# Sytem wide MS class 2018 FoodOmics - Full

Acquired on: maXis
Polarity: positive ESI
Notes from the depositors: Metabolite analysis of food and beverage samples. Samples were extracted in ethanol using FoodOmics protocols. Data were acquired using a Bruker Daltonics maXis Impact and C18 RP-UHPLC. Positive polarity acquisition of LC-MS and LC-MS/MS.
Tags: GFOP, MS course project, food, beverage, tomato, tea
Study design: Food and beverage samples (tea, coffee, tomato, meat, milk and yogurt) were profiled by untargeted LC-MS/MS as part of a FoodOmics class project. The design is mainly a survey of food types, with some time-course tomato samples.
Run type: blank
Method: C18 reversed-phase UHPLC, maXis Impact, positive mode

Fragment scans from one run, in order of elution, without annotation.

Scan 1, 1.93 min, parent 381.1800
mz[147.033] = 171
mz[165.043] = 170
mz[183.053] = 54
mz[187.066] = 84
mz[205.075] = 458
mz[223.086] = 523
mz[224.090] = 41
mz[233.069] = 999
mz[234.074] = 63
mz[251.081] = 649

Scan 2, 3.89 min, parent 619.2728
mz[321.131] = 999
mz[322.135] = 188
mz[393.972] = 116
mz[413.976] = 98
mz[415.970] = 99
mz[455.990] = 136
mz[475.994] = 153
mz[477.992] = 255
mz[540.006] = 734
mz[558.018] = 270

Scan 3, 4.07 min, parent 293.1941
mz[72.081] = 193
mz[189.080] = 84
mz[193.122] = 85
mz[194.085] = 121
mz[207.091] = 82
mz[212.096] = 444
mz[230.106] = 999
mz[231.109] = 99
mz[248.116] = 814
mz[257.118] = 139

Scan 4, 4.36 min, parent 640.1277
mz[311.081] = 185
mz[333.063] = 999
mz[334.066] = 86
mz[385.049] = 89

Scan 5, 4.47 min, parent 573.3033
mz[123.116] = 298
mz[159.065] = 360
mz[202.106] = 120
mz[216.123] = 999
mz[242.140] = 142
mz[326.195] = 172
mz[360.166] = 862
mz[373.198] = 618
mz[374.201] = 145
mz[573.303] = 334

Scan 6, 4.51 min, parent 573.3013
mz[123.116] = 115
mz[145.050] = 156
mz[162.074] = 45
mz[202.107] = 999
mz[203.110] = 93
mz[573.299] = 223

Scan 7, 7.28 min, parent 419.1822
mz[146.982] = 59
mz[285.109] = 44
mz[321.145] = 126
mz[419.182] = 999

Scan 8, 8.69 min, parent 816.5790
mz[124.999] = 66
mz[146.981] = 95
mz[184.074] = 999
mz[185.075] = 63
mz[207.997] = 63
mz[631.565] = 115
mz[632.566] = 62
mz[757.515] = 75
mz[759.531] = 53
mz[816.586] = 122

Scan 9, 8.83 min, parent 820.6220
mz[146.984] = 77
mz[184.073] = 999
mz[185.078] = 50
mz[633.579] = 38
mz[707.507] = 43
mz[758.521] = 49
mz[764.591] = 46
mz[766.569] = 100
mz[818.599] = 50
mz[820.629] = 101

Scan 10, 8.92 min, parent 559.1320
mz[559.133] = 999
mz[559.414] = 54

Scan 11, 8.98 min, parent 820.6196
mz[86.095] = 46
mz[146.982] = 126
mz[184.073] = 999
mz[632.570] = 72
mz[707.496] = 129
mz[708.503] = 46
mz[759.523] = 89
mz[766.581] = 73
mz[818.609] = 87
mz[820.623] = 91

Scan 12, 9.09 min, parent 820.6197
mz[146.983] = 99
mz[184.073] = 999
mz[185.075] = 69
mz[235.084] = 50
mz[632.563] = 41
mz[707.504] = 51
mz[759.523] = 66
mz[766.567] = 75
mz[818.604] = 82
mz[820.619] = 139

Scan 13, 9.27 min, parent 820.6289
mz[125.000] = 56
mz[184.072] = 999
mz[235.084] = 91
mz[640.600] = 58
mz[707.499] = 130
mz[759.530] = 89
mz[760.530] = 56
mz[766.571] = 149
mz[818.605] = 67
mz[820.618] = 85

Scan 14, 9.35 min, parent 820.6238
mz[146.984] = 131
mz[184.073] = 999
mz[235.085] = 95
mz[707.493] = 102
mz[759.523] = 86
mz[764.578] = 66
mz[766.570] = 162
mz[767.575] = 60
mz[818.612] = 80
mz[820.627] = 71

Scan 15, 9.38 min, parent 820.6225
mz[146.983] = 181
mz[184.074] = 999
mz[185.075] = 115
mz[640.596] = 82
mz[707.493] = 122
mz[757.514] = 73
mz[759.523] = 107
mz[762.573] = 76
mz[766.577] = 93
mz[820.628] = 93

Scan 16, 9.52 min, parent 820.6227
mz[146.981] = 220
mz[184.073] = 999
mz[235.087] = 67
mz[640.597] = 75
mz[707.501] = 70
mz[759.532] = 149
mz[764.602] = 78
mz[766.560] = 96
mz[817.595] = 70
mz[820.621] = 110

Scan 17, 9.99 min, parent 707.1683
mz[707.169] = 999

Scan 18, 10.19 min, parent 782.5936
mz[146.981] = 111
mz[184.073] = 999
mz[184.888] = 43
mz[185.076] = 45
mz[391.321] = 64
mz[392.326] = 46
mz[721.519] = 50
mz[722.504] = 47
mz[723.490] = 57
mz[780.577] = 80

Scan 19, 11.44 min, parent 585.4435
mz[195.966] = 28
mz[529.389] = 56
mz[530.385] = 25
mz[585.447] = 999

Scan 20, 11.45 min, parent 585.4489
mz[529.387] = 43
mz[530.382] = 23
mz[585.450] = 999

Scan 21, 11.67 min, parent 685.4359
mz[685.437] = 999

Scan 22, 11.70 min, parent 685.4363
mz[685.436] = 999

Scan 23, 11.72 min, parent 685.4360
mz[685.436] = 999

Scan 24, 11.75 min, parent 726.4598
mz[685.436] = 999
mz[686.440] = 514
mz[687.442] = 115

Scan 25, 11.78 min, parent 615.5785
mz[216.922] = 31
mz[615.580] = 999

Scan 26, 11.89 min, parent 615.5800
mz[226.945] = 12
mz[615.580] = 999

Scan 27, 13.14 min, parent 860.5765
mz[146.982] = 405
mz[226.951] = 105
mz[587.543] = 77
mz[609.529] = 72
mz[733.512] = 654
mz[734.514] = 346
mz[735.523] = 95
mz[792.587] = 999
mz[793.588] = 517
mz[794.589] = 184

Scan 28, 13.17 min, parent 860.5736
mz[146.981] = 370
mz[200.952] = 160
mz[226.953] = 448
mz[336.929] = 156
mz[362.925] = 171
mz[733.516] = 610
mz[734.522] = 304
mz[792.589] = 999
mz[793.594] = 573
mz[794.593] = 172

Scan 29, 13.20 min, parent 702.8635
mz[90.976] = 75
mz[158.965] = 248
mz[200.954] = 57
mz[226.952] = 999
mz[227.951] = 63
mz[291.902] = 39
mz[294.937] = 61
mz[362.853] = 33
mz[362.928] = 141
mz[430.911] = 49

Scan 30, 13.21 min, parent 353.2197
mz[124.087] = 128
mz[148.085] = 428
mz[218.864] = 51
mz[230.139] = 999
mz[231.141] = 179
